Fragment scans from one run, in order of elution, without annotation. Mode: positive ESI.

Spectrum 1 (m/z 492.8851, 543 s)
<MZ>198.9607 226.9488 240.9028 243.9479 265.0415 284.9684 288.9196 288.9537 288.9803 289.9258 300.9007 304.9290 331.9311 345.9329 354.0316 357.1434 368.8882 372.1796 419.3591 464.6526 465.8645 465.9966</MZ>
<intensity>7.7 58.0 7.1 10.0 8.6 8.4 100.0 7.7 7.1 9.6 10.5 10.7 9.0 6.9 7.1 10.9 6.3 6.7 9.2 6.9 6.5 6.9</intensity>

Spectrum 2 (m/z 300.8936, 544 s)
<MZ>194.9501 197.9905 200.9633 225.9664 226.7472 237.0997 243.0770 243.1748 244.9421 245.1173 245.1302 246.1727 248.9740 249.0947 255.0394 255.2106 258.0626 271.9544 284.2687 288.1560 299.1416 299.2289</MZ>
<intensity>17.9 20.5 19.6 27.7 11.6 25.0 20.5 14.3 20.5 100.0 32.2 23.2 17.9 24.1 16.1 25.0 15.2 17.9 22.3 17.0 24.1 20.5</intensity>

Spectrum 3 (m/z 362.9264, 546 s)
<MZ>198.9070 208.8737 211.1987 219.8823 220.9346 225.0512 225.0699 226.0562 226.9506 226.9812 255.0834 258.9216 267.9020 271.0942 272.2448 290.9327 294.8843 294.9072 298.2050 321.0294 322.9028 325.1044</MZ>
<intensity>9.4 13.9 7.8 8.9 7.5 22.7 8.6 8.3 100.0 14.7 9.1 7.8 13.3 7.8 7.5 8.3 14.1 8.0 11.4 8.6 13.3 7.5</intensity>

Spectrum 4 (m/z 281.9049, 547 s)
<MZ>201.0368 202.0428 202.0536 203.0733 208.9932 214.1276 219.0591 220.0291 220.0594 220.0753 220.9323 223.0260 224.0170 226.1483 247.1829 250.1735 250.9852 251.1817 279.0921 280.0989 280.1208 280.2695</MZ>
<intensity>18.5 21.6 56.7 86.0 13.1 11.3 12.2 22.1 11.3 14.0 14.0 11.3 9.9 10.4 19.4 23.9 15.3 15.8 26.1 100.0 19.4 11.7</intensity>

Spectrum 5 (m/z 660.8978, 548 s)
<MZ>198.9519 204.9139 225.0531 226.9540 226.9709 243.9350 262.9187 267.9290 313.7235 334.9319 362.9294 366.2615 378.8837 408.9216 431.9159 440.8630 459.9567 492.8863 523.9662 574.5153 600.2579 610.9225</MZ>
<intensity>19.4 16.8 33.6 100.0 25.9 23.3 22.0 17.2 16.4 16.8 15.5 15.5 18.5 17.2 17.2 19.4 18.5 18.5 15.5 19.8 16.8 15.9</intensity>

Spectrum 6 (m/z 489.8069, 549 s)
<MZ>198.9576 200.9551 203.1851 216.9166 226.9521 236.0073 254.8591 260.9316 270.9545 271.0590 284.8756 287.1990 288.9208 352.8912 355.0116 355.1327 360.9577 414.9319 424.8946 426.2715 428.0401 431.0065</MZ>
<intensity>28.6 22.0 13.5 36.3 100.0 13.1 13.1 21.6 13.1 14.3 14.7 15.5 51.4 20.8 18.4 13.9 15.5 13.5 13.1 13.1 12.7 13.1</intensity>

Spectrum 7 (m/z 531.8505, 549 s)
<MZ>198.9596 200.9662 204.9126 208.8832 216.9207 225.0568 226.9515 227.9516 285.8156 288.9188 326.9038 327.0150 330.9093 336.8067 361.0294 386.8805 394.8875 406.9721 435.8538 471.7993 515.4255 529.5023</MZ>
<intensity>31.6 29.6 21.2 36.8 18.8 37.2 100.0 20.8 23.2 30.4 21.2 22.8 30.4 18.0 27.6 19.2 19.2 29.6 20.4 25.2 19.2 17.6</intensity>

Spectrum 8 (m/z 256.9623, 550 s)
<MZ>200.0789 204.9893 210.0879 213.0783 213.1275 215.0470 215.0762 217.2413 219.0863 221.0893 224.9941 241.2308 255.1274 255.2228</MZ>
<intensity>89.7 62.1 82.7 82.7 62.1 82.7 79.3 51.7 79.3 100.0 48.3 86.2 96.6 96.6</intensity>

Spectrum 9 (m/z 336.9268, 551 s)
<MZ>200.1395 200.9785 205.1274 205.1975 208.8781 218.8734 218.9232 225.0561 227.9682 236.9489 245.1146 247.2451 264.1351 276.8739 280.8660 282.9926 291.2723 293.9931 305.0349 305.1418 320.3332 322.3171</MZ>
<intensity>57.9 60.5 63.1 81.6 79.0 55.3 57.9 81.6 81.6 86.9 57.9 92.1 73.7 86.9 100.0 63.1 68.4 60.5 76.3 60.5 73.7 57.9</intensity>

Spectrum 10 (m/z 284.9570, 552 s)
<MZ>195.1168 197.0246 201.9295 203.9233 210.9719 213.1342 214.9146 216.9278 217.1082 223.0580 223.1083 243.9608 246.1151 251.0847 251.1987 252.1896 257.8979 267.1816 269.3001 270.2354 282.2283 283.1342</MZ>
<intensity>69.7 87.9 78.8 69.7 69.7 100.0 81.8 69.7 93.9 63.6 69.7 81.8 84.9 75.7 78.8 63.6 63.6 93.9 97.0 81.8 78.8 100.0</intensity>

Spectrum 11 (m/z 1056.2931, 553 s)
<MZ>221.0839 225.0407 226.9509 239.0946 240.0954 281.0510 299.0602 300.0632 301.0648 355.0703 355.1036 356.0734 357.0657 359.0292 361.0279 415.0371 429.0902 430.0930 431.0872 504.1119 1054.3086 1056.3048</MZ>
<intensity>29.9 21.3 54.7 68.4 17.1 19.8 69.4 19.4 12.5 100.0 18.1 27.7 16.0 38.3 16.8 35.6 51.4 21.4 19.9 16.2 34.3 36.8</intensity>

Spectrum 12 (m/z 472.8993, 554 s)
<MZ>200.9518 200.9731 224.1362 226.9534 227.0193 247.1055 270.9787 274.8881 288.9248 294.9677 308.9696 312.9946 324.1969 334.1255 336.9354 356.9669 363.7814 369.7296 375.8803 377.3211 439.2995 470.3604</MZ>
<intensity>100.0 5.3 4.3 34.4 4.4 4.3 9.0 4.7 12.4 5.3 5.0 4.7 4.6 5.3 13.4 5.3 4.6 5.3 5.3 5.7 4.4 6.8</intensity>

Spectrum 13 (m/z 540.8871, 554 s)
<MZ>198.9533 200.9527 200.9677 225.0423 225.0538 226.9519 226.9691 268.9469 270.9758 272.9474 294.8766 294.9335 327.0266 327.2042 334.8399 336.9272 360.8601 371.2307 404.9119 404.9280 430.9043 479.8282</MZ>
<intensity>9.6 86.7 11.4 13.9 15.5 60.4 10.8 15.5 9.2 9.2 9.8 9.6 11.2 50.8 9.8 100.0 12.2 9.2 14.5 10.0 9.4 10.0</intensity>

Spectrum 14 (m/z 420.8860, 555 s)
<MZ>200.9573 204.1113 216.9237 218.9223 226.9523 245.0188 245.1170 251.0386 274.8881 283.9797 285.9579 288.1508 295.0544 324.9498 325.9937 341.0360 355.0049 355.1817 364.2085 373.1459 395.0233 406.1819</MZ>
<intensity>14.9 10.7 62.3 26.0 100.0 12.1 10.7 15.7 11.4 11.4 15.3 10.7 12.5 11.7 10.3 12.1 19.2 11.0 10.7 11.0 11.4 10.3</intensity>

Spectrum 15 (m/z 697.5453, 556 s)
<MZ>204.9112 220.9328 220.9455 226.9493 242.9255 242.9294 288.9194 288.9398 290.8585 309.2831 311.2935 361.0431 377.3291 400.9048 410.8769 424.8977 430.8981 430.9238 488.8875 492.8865 561.8633 645.3939</MZ>
<intensity>10.4 25.7 9.6 100.0 20.2 15.5 20.4 9.6 9.8 13.8 17.2 8.9 11.0 11.3 8.7 25.9 9.6 10.0 8.9 12.1 8.7 9.1</intensity>

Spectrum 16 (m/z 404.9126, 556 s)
<MZ>196.9193 197.0095 200.9509 200.9785 207.1274 210.9118 222.0714 222.8820 224.1041 225.0557 225.0699 232.0846 233.0043 233.0838 239.9320 258.9708 262.9224 296.0360 311.0504 324.8836 329.1967 357.0826</MZ>
<intensity>14.9 14.4 100.0 14.9 13.3 15.9 14.4 15.4 14.4 22.6 15.4 17.9 13.3 13.8 15.9 15.4 18.5 16.4 14.4 16.9 18.5 15.9</intensity>

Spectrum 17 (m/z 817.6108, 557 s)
<MZ>198.9534 216.9272 225.0532 226.9514 226.9844 227.9621 242.9237 279.9518 290.9458 294.9407 361.9974 362.9277 372.9005 379.9191 430.9155 472.8937 498.9269 532.8929 802.5660 814.6955 817.5995 817.6191</MZ>
<intensity>8.0 9.1 9.3 100.0 8.0 11.7 9.4 7.2 7.5 19.5 7.5 14.8 7.7 7.8 14.3 7.3 9.3 7.8 8.3 9.8 62.7 79.2</intensity>

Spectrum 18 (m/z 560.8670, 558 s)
<MZ>216.9231 218.9233 220.9391 225.0515 226.9515 234.9432 242.9194 288.9211 289.9205 294.9438 327.0171 327.0377 330.8495 356.9293 357.1318 357.1842 424.8959 447.9184 452.8688 486.8605 524.4897 543.3960</MZ>
<intensity>15.6 10.9 45.1 28.6 89.6 9.8 14.1 100.0 13.3 16.4 31.8 11.9 10.1 11.1 13.0 10.9 44.0 12.2 10.9 9.8 11.1 20.7</intensity>

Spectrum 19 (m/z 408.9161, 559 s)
<MZ>195.1244 195.1370 196.9536 204.9611 206.0778 214.9348 226.9507 227.0054 232.9122 239.1525 242.2018 272.9507 272.9652 273.9446 289.1599 300.9925 311.9555 339.8949 341.2078 351.3120 365.9334 379.0328</MZ>
<intensity>100.0 40.3 13.8 17.9 13.1 22.0 16.8 13.8 21.3 11.6 11.9 50.7 28.0 34.7 12.3 12.7 11.6 11.6 14.9 13.8 11.6 11.6</intensity>

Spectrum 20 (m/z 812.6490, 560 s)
<MZ>197.0806 198.9523 200.9463 221.0818 226.9517 235.0922 237.1114 238.1104 242.9249 256.9625 260.8905 262.9158 284.9621 361.0304 362.9223 430.9078 540.8842 564.9386 608.8672 642.8426 709.9059 810.5877</MZ>
<intensity>34.7 7.0 9.1 5.9 100.0 6.2 12.8 5.0 8.6 8.6 4.9 8.4 4.9 5.2 10.0 6.9 8.6 4.9 8.5 5.0 5.5 5.6</intensity>

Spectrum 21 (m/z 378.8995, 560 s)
<MZ>194.9413 194.9608 195.1204 197.8871 207.8793 212.0472 213.1654 225.1434 226.8947 232.9039 241.0406 242.9264 252.8829 273.0107 277.1312 283.1832 295.9241 318.2379 333.0295 337.9829 363.2794 377.3218</MZ>
<intensity>40.7 25.9 100.0 25.9 26.9 24.1 25.9 25.0 25.9 30.6 29.6 51.9 27.8 31.5 38.0 29.6 68.5 29.6 25.9 38.9 25.0 58.3</intensity>

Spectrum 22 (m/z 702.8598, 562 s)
<MZ>198.9555 216.9233 225.0513 226.9493 227.0045 281.9018 285.0332 288.9297 362.9292 362.9334 378.9047 430.8643 430.9100 430.9204 448.0538 450.7343 469.8975 486.8553 490.8560 498.8939 566.8842 578.9120</MZ>
<intensity>4.5 5.2 9.9 100.0 7.6 4.3 4.6 5.5 22.6 26.6 5.5 5.4 25.5 25.4 4.3 4.5 4.4 4.3 4.5 4.5 7.7 4.5</intensity>

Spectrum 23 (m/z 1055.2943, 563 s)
<MZ>198.9576 221.0854 221.0958 226.9526 226.9712 239.0958 240.1003 242.9214 242.9296 281.0521 285.0099 299.0645 300.0620 355.0685 356.0682 357.0665 360.0302 398.9029 415.0378 429.0882 431.0927 1055.2941</MZ>
<intensity>12.6 16.4 10.9 67.3 19.1 53.2 14.7 18.6 11.7 14.6 11.1 65.5 15.5 100.0 47.4 18.6 20.8 13.6 22.7 46.4 17.1 49.9</intensity>

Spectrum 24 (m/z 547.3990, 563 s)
<MZ>200.9498 211.0253 216.9225 220.9352 226.9525 278.8950 288.9289 305.1386 306.1441 318.7895 323.1356 323.1497 324.1534 324.1604 324.1649 336.8004 353.0270 394.9412 435.2727 479.2436 522.0560 522.0623</MZ>
<intensity>14.5 7.9 8.2 8.6 34.8 8.6 11.0 100.0 25.1 7.4 7.2 14.6 9.8 15.4 9.0 9.9 7.5 6.5 9.7 7.0 5.9 8.3</intensity>

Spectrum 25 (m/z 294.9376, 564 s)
<MZ>201.1587 203.0847 204.0741 217.1555 219.1747 221.0961 221.1303 225.0529 225.0791 225.1618 226.0194 226.0608 226.9524 227.0631 227.9706 235.0910 235.1333 241.1880 241.9660 255.9276 257.1118 282.8342</MZ>
<intensity>8.4 11.1 7.7 10.3 7.3 8.8 8.8 83.2 8.4 12.6 5.7 9.2 100.0 10.3 10.7 8.0 6.1 11.5 9.6 7.3 9.6 4.6</intensity>

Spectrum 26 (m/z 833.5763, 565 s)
<MZ>200.9503 206.9537 226.9530 226.9824 242.9233 284.9938 288.9217 337.3427 357.1433 362.9264 365.0233 371.0125 422.8712 430.9184 436.8689 438.9341 444.8159 523.8707 560.8967 732.4374 765.8542 801.0647</MZ>
<intensity>14.5 6.2 100.0 6.5 7.0 9.1 18.7 5.6 5.6 11.0 5.6 7.7 6.6 8.5 9.4 8.2 6.3 5.9 7.0 5.7 5.9 6.6</intensity>

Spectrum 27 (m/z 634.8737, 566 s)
<MZ>198.9614 225.0495 226.9532 262.9251 274.1805 288.9375 313.7208 338.9332 362.9260 377.0146 413.2600 417.8968 430.9167 457.8876 486.9134 498.8484 498.8937 499.9004 518.8705 520.8812 589.2152 601.3535</MZ>
<intensity>8.5 11.0 100.0 5.6 4.0 5.7 4.6 6.5 55.6 5.4 5.3 4.9 41.0 4.3 4.5 4.4 4.6 5.4 4.0 4.4 5.0 4.2</intensity>

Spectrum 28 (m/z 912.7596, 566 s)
<MZ>195.1708 198.9567 225.0600 226.9527 227.9067 242.9230 261.2248 263.2303 270.9797 279.2290 284.9567 288.9167 337.2809 362.9194 430.9207 444.8918 500.9018 599.5018 600.5004 615.5018 802.9028 912.7636</MZ>
<intensity>8.2 6.4 7.9 100.0 6.0 7.3 9.9 9.1 6.4 9.9 9.3 5.7 9.2 14.5 5.7 6.3 5.7 26.7 12.8 42.3 6.3 39.3</intensity>

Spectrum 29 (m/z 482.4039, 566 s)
<MZ>226.9493 226.9632 227.9564 232.9093 236.9324 237.0997 253.0679 274.9109 278.8953 279.8929 280.9336 283.1736 283.2347 284.1802 285.0151 300.1856 347.9402 348.8816 356.9062 361.0188 365.2310 449.3963</MZ>
<intensity>52.1 12.7 13.7 19.2 7.8 9.8 8.3 7.8 13.0 8.6 7.8 100.0 9.3 37.0 11.7 7.8 8.3 11.4 7.8 8.0 9.1 8.6</intensity>

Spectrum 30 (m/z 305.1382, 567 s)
<MZ>194.9672 197.2029 203.0869 219.8982 222.9391 228.0954 232.8969 233.1983 245.1213 246.1178 246.1415 268.2862 269.1770 269.2197 269.2474 273.1042 275.0455 285.0203 286.1844 288.1846 303.1662 305.1418</MZ>
<intensity>20.3 22.9 16.1 20.3 25.4 22.0 17.8 21.2 100.0 55.1 20.3 18.6 29.7 19.5 20.3 17.8 23.7 20.3 19.5 18.6 21.2 27.1</intensity>

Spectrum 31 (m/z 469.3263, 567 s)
<MZ>195.1232 200.9506 220.9288 226.9535 238.9158 242.9266 245.1185 246.1185 246.9556 248.8793 262.9276 264.8945 283.1803 288.9178 304.9657 330.9089 332.9754 367.0470 398.8693 423.2837 434.9283 469.3242</MZ>
<intensity>8.7 11.8 13.1 31.5 7.9 7.9 73.5 13.9 8.4 14.7 10.0 10.2 40.4 13.9 11.3 17.6 16.0 8.7 8.7 8.9 8.4 100.0</intensity>

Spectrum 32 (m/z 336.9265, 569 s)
<MZ>200.9550 202.8841 203.0782 205.1953 206.1042 214.9864 220.9459 225.0510 225.8836 236.8947 237.2671 240.8743 266.9089 267.0615 269.9210 273.1852 275.7365 286.9437 289.1833 295.9228 318.2133 321.3118</MZ>
<intensity>86.1 25.2 23.5 26.1 22.6 25.2 28.7 100.0 27.8 22.6 27.8 25.2 25.2 23.5 22.6 22.6 22.6 33.9 28.7 29.6 22.6 61.7</intensity>

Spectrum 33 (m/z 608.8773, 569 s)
<MZ>194.9318 198.9523 200.9501 216.9216 226.9515 234.8986 242.9266 247.0344 262.9224 285.0151 287.1772 292.9127 311.2961 336.9272 336.9480 404.8933 404.9115 408.9274 434.9116 449.0750 472.9053 473.0405</MZ>
<intensity>9.1 8.2 24.6 17.0 100.0 6.0 7.2 7.3 5.4 9.8 5.9 7.0 6.5 52.5 6.0 7.3 15.7 5.7 5.5 5.5 31.2 6.0</intensity>

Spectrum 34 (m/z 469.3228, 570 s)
<MZ>200.9567 226.9529 227.0700 232.9092 242.9266 245.1201 262.9255 268.9586 272.9474 274.1678 274.9454 283.1761 283.1986 284.1707 288.9219 302.9290 304.8837 318.9428 334.0507 341.2226 413.2702 424.9545</MZ>
<intensity>27.3 52.3 14.3 18.4 13.1 62.8 33.1 13.1 18.8 13.5 20.0 100.0 34.3 20.8 20.0 14.7 18.8 13.5 13.5 15.5 15.1 13.9</intensity>

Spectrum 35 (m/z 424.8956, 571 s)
<MZ>197.0783 203.0693 220.9402 239.1507 245.1192 245.1387 245.1682 246.1207 246.1367 247.1134 288.9222 290.9161 305.1835 309.2737 313.9350 331.9660 356.0015 357.0008 365.1460 375.1653 395.9214 423.2553</MZ>
<intensity>4.3 26.9 25.5 7.1 100.0 16.2 7.6 32.0 7.1 13.5 49.8 6.0 5.1 4.7 4.4 4.4 5.0 6.7 5.4 5.0 4.6 4.4</intensity>

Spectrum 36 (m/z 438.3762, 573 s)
<MZ>195.1296 200.9542 218.9214 226.9581 232.9098 234.9033 239.1504 239.1752 240.1620 248.9329 265.0490 275.9602 277.0828 300.9025 301.2182 304.9015 310.9694 322.8849 342.9321 369.0023 370.9756 436.2470</MZ>
<intensity>10.4 20.1 12.0 29.4 34.6 14.6 100.0 36.9 18.8 12.0 11.0 10.0 11.0 19.4 10.0 16.8 10.4 14.6 20.1 15.2 10.4 16.2</intensity>

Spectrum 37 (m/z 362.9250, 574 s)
<MZ>195.0762 195.1211 206.1196 208.8825 218.8627 225.0482 226.9512 227.9243 227.9844 234.1671 252.9656 258.8723 260.0608 261.2174 266.8839 276.8739 292.1638 315.2356 322.3775 327.0559 340.0134 361.2835</MZ>
<intensity>6.6 7.7 7.9 6.4 11.0 10.5 100.0 7.1 6.9 9.2 7.7 6.6 7.9 6.9 6.4 12.2 7.7 7.9 7.1 7.9 6.6 7.1</intensity>

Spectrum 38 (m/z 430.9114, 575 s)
<MZ>225.0548 226.9514 226.9773 227.9554 227.9698 246.1161 266.8947 293.0436 295.9627 361.0282 362.8640 365.1060 368.8947 429.3723</MZ>
<intensity>11.8 100.0 18.2 5.6 3.2 3.2 2.5 2.8 3.4 3.8 2.4 3.2 2.3 3.5</intensity>

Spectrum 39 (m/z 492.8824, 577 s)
<MZ>200.9503 200.9742 204.9257 218.0837 220.9346 225.0601 226.9516 227.9682 288.9239 288.9587 290.8755 327.0114 355.9033 356.8998 366.8183 397.9343 401.9293 410.8880 423.8255 433.1830 436.3254 490.7474</MZ>
<intensity>35.8 9.0 9.3 8.7 23.2 12.0 40.4 9.0 100.0 11.1 10.2 17.2 9.0 9.6 9.3 9.9 9.3 9.3 11.4 9.6 10.5 9.0</intensity>

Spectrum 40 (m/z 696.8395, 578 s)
<MZ>198.9545 216.9221 218.9164 226.9518 226.9691 228.9609 232.9065 242.9277 288.9228 305.9196 346.0695 356.9214 362.9235 392.8813 430.9111 492.8964 493.1377 540.3859 558.8552 562.8920 592.8166 625.8828</MZ>
<intensity>7.4 7.1 7.6 100.0 15.1 6.5 6.5 9.3 31.4 8.5 6.9 12.2 9.6 7.6 8.9 12.9 10.2 7.3 9.3 7.1 8.2 7.1</intensity>

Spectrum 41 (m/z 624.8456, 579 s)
<MZ>198.9564 200.9569 203.0626 216.9140 226.9507 242.9240 283.2557 288.9294 289.9297 322.9667 327.0308 352.8954 362.9060 362.9275 404.9069 422.8793 428.9414 430.9037 430.9514 548.8776 554.9016 570.3870</MZ>
<intensity>16.3 14.4 10.8 20.6 100.0 13.4 15.8 17.7 11.7 10.0 12.4 16.5 25.1 39.0 12.9 11.2 9.8 29.9 11.5 10.5 12.0 11.5</intensity>

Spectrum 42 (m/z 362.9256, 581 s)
<MZ>198.9048 203.0498 207.1207 213.9394 217.0225 217.8825 223.0466 224.8931 225.0377 225.0536 226.9507 227.9659 250.0766 260.0904 287.2057 302.1941 303.0116 309.2441 314.9204 335.2009 360.1903 361.2282</MZ>
<intensity>8.7 7.7 8.7 9.4 8.4 7.4 9.4 11.1 10.4 54.7 100.0 8.4 8.4 12.1 8.4 8.4 8.4 8.1 14.8 9.1 9.4 18.8</intensity>

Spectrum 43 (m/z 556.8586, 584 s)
<MZ>198.9595 216.9220 225.0526 226.9512 247.0387 255.9730 255.9844 270.9229 270.9595 284.9987 315.0318 328.2312 352.9034 352.9199 354.8973 362.0302 362.8740 371.2277 372.2271 420.9117 510.8486 541.4006</MZ>
<intensity>19.7 38.9 51.5 100.0 14.1 18.7 15.5 9.6 13.8 13.8 10.8 12.2 44.5 13.1 10.1 10.3 11.9 33.3 11.2 15.0 11.5 13.4</intensity>

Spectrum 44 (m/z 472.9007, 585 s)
<MZ>200.9517 200.9872 220.9300 226.9178 226.9505 249.9096 254.8878 268.9420 268.9862 271.0035 271.9670 288.9191 293.0410 336.8116 337.9334 339.1665 355.8629 379.0271 396.9272 404.9006 413.2628 471.3500</MZ>
<intensity>100.0 11.6 6.3 5.7 26.1 5.7 5.9 9.8 5.9 10.0 5.7 12.0 5.9 6.7 6.3 6.3 5.9 14.5 5.9 8.6 14.3 9.0</intensity>

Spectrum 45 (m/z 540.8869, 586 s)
<MZ>198.9566 200.9522 200.9671 200.9740 201.9682 220.9371 225.0518 226.9509 267.0976 268.9351 288.9203 311.0396 327.2042 336.9277 340.9413 353.0423 384.9162 404.9087 406.7951 407.0238 420.8840 447.0279</MZ>
<intensity>10.8 100.0 15.5 16.6 10.8 9.6 10.4 32.5 14.2 9.1 13.2 10.8 34.2 57.5 8.7 8.3 8.7 30.2 10.0 12.3 12.3 9.8</intensity>

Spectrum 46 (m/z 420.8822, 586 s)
<MZ>199.1273 204.9542 216.9140 216.9268 217.0382 220.9336 226.9549 238.9253 239.9415 245.1170 248.0231 256.9743 284.9462 297.2884 327.0172 340.7308 345.8929 352.8918 355.0141 368.9348 393.9044 419.2431</MZ>
<intensity>17.5 18.7 26.5 100.0 17.5 27.1 86.1 18.1 21.7 17.5 19.3 19.9 22.9 19.9 27.7 20.5 20.5 19.3 25.3 24.7 18.1 21.7</intensity>

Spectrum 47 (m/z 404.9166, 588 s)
<MZ>195.1238 199.9373 199.9511 200.9527 226.9778 245.9878 249.9023 252.9924 266.9108 267.9202 276.1331 282.0534 290.8909 295.9612 308.9427 316.8548 339.0233 339.1559 378.9761 379.0374 390.3154 402.3462</MZ>
<intensity>44.1 24.1 15.5 100.0 14.1 14.1 14.6 13.6 13.6 13.2 15.9 15.5 14.6 14.1 14.6 16.4 14.1 14.6 20.9 17.7 15.0 18.6</intensity>

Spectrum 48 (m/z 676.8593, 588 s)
<MZ>200.9505 210.9135 216.9222 220.9323 226.9498 242.9242 278.9461 288.9337 336.9260 372.1660 404.9077 439.2113 446.8944 470.8998 472.8854 472.9059 472.9254 495.2598 495.2815 498.8858 565.8762 608.8892</MZ>
<intensity>39.8 11.3 11.3 11.8 100.0 9.7 9.5 13.0 26.6 16.2 28.9 9.3 13.2 13.7 9.5 18.3 13.9 10.0 15.7 9.7 10.4 10.7</intensity>

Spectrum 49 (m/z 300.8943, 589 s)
<MZ>198.1327 199.1121 206.9688 215.0066 218.8711 219.0682 225.1158 227.9705 233.8978 234.9525 240.2356 241.9589 242.9671 245.0092 245.1192 245.1458 246.1343 249.1068 260.8835 268.1031 285.2374 286.2362</MZ>
<intensity>11.8 9.7 10.1 10.9 10.9 11.3 13.9 11.3 11.8 5.9 8.4 10.5 8.4 8.0 100.0 8.8 8.4 12.2 14.7 9.2 11.8 10.5</intensity>

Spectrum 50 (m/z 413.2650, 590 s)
<MZ>198.9588 200.9590 209.9414 209.9747 225.0492 226.9530 226.9656 242.9743 262.9267 265.1337 269.0163 283.0518 288.9243 301.1385 319.2710 337.8321 345.0847 375.0023 377.2703 387.9828 395.2850 413.2642</MZ>
<intensity>17.7 32.3 20.7 17.7 18.9 28.7 51.8 18.9 39.0 18.9 18.3 18.3 29.9 31.1 21.3 20.1 31.1 19.5 21.3 22.6 18.3 100.0</intensity>

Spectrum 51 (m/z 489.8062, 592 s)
<MZ>208.9091 217.9413 225.0538 226.9518 227.0054 232.1009 273.9397 284.8523 284.9568 284.9867 288.9197 288.9777 300.9266 328.1725 343.0700 352.8971 356.8078 365.2573 366.9180 434.8509 453.3732 459.9885</MZ>
<intensity>12.1 12.1 14.1 100.0 12.9 12.9 12.9 12.1 22.2 19.8 94.8 18.5 20.2 13.7 19.0 28.6 13.3 12.9 12.1 12.5 19.0 12.1</intensity>

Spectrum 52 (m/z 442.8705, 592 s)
<MZ>197.2266 206.9335 216.9368 226.9519 239.1478 242.9468 246.9322 246.9900 255.9055 288.9198 304.9563 304.9813 306.8964 308.8093 331.9214 338.7923 340.8070 347.8887 393.9683 421.0190 441.3015 441.3167</MZ>
<intensity>25.4 24.6 24.6 100.0 25.4 35.1 55.3 25.4 24.6 57.9 29.8 26.3 78.1 36.0 27.2 31.6 29.0 25.4 26.3 30.7 36.0 28.1</intensity>

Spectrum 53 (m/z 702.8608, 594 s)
<MZ>225.0529 226.9511 227.9733 232.9039 242.9268 268.9189 293.0422 294.9368 335.9022 362.9118 362.9297 362.9774 413.0023 420.8792 430.9187 431.9161 498.9005 524.8978 535.9416 550.8538 566.9197 569.3569</MZ>
<intensity>12.6 100.0 5.0 6.5 8.3 8.2 12.1 6.8 7.5 8.1 17.4 6.1 7.5 5.4 50.0 7.7 13.5 5.1 5.1 5.4 7.8 7.2</intensity>

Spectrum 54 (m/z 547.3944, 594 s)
<MZ>198.9583 211.0232 216.9165 225.0541 226.9524 254.8977 288.9265 294.9387 305.1391 305.2059 306.1458 318.7934 323.1475 323.2177 324.1528 346.1679 346.9414 352.8960 426.8468 471.7865 489.7899 545.2470</MZ>
<intensity>11.3 6.8 4.4 5.9 35.5 4.7 10.2 4.2 100.0 5.3 18.0 5.5 17.6 4.5 5.5 7.8 5.1 4.2 4.6 6.2 4.4 5.7</intensity>

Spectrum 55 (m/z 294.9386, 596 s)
<MZ>195.0633 195.1211 202.9080 203.0704 203.1109 206.9401 207.9301 209.0507 225.0547 226.9519 226.9736 227.0723 231.1736 233.1329 238.9868 250.9512 252.9169 261.9156 278.2102 293.1275 293.2087 293.3136</MZ>
<intensity>16.9 12.8 7.3 26.5 9.6 7.3 11.0 11.0 47.5 100.0 24.7 14.6 8.7 12.8 11.4 6.8 11.9 12.3 8.7 10.5 11.0 6.8</intensity>

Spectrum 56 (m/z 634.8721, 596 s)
<MZ>200.9537 225.0470 226.0539 226.9516 227.9543 232.9115 238.8921 242.9232 256.9638 265.0618 280.9010 284.9587 294.8734 361.0309 362.9251 363.0006 363.9458 382.9169 430.9118 430.9397 498.8998 556.4546</MZ>
<intensity>11.2 13.9 9.6 100.0 14.4 9.1 9.4 8.1 9.3 7.3 7.7 11.6 8.5 10.2 54.2 7.7 8.3 8.1 59.8 9.1 19.0 7.3</intensity>

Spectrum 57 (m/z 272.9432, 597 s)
<MZ>195.1318 198.0508 203.0651 204.9552 208.2061 225.0526 225.1066 225.9181 227.1161 231.2202 239.0838 240.8956 254.1576 255.1689 255.1958 256.2803 257.1510 258.0552 258.8624</MZ>
<intensity>17.5 19.6 20.3 30.1 11.9 100.0 14.0 20.3 15.4 11.9 16.8 8.4 19.6 16.8 18.9 21.0 20.3 22.4 7.0</intensity>

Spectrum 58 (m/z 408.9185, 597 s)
<MZ>195.1188 195.1268 196.1317 197.1513 200.9481 204.9586 216.9232 220.9326 225.0584 226.9510 245.1841 246.9034 256.9940 258.8969 270.9984 272.9457 274.9541 304.9279 319.9979 341.2735 349.9504 407.1203</MZ>
<intensity>62.0 100.0 20.4 22.5 21.1 21.8 32.4 51.4 20.4 52.1 21.1 19.7 20.4 22.5 35.9 73.2 20.4 20.4 37.3 22.5 23.9 21.1</intensity>

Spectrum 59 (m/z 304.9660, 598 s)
<MZ>194.9436 201.1025 203.0869 203.1196 208.9865 209.1016 216.8984 227.2015 234.8962 243.0196 245.1196 245.1410 245.1878 246.1221 247.9918 256.0966 257.2296 258.1437 263.9808 271.1774 271.2354 276.9172</MZ>
<intensity>10.5 16.4 9.2 13.9 10.9 9.7 10.9 11.8 13.4 13.9 100.0 8.0 22.7 44.1 13.0 10.9 13.0 8.4 9.7 8.8 8.8 13.4</intensity>

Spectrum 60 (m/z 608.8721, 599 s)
<MZ>200.9515 205.0766 220.9309 225.0538 226.9492 262.9223 268.9475 275.8941 288.9213 304.8972 306.8529 336.9294 354.8953 362.9147 362.9276 404.8943 404.9156 430.9118 454.9539 462.9514 472.8979 538.9847</MZ>
<intensity>48.8 9.7 13.4 17.8 79.3 11.2 10.3 9.4 16.5 9.2 12.5 100.0 12.5 12.5 9.7 16.5 36.3 14.7 9.9 13.0 22.4 10.3</intensity>
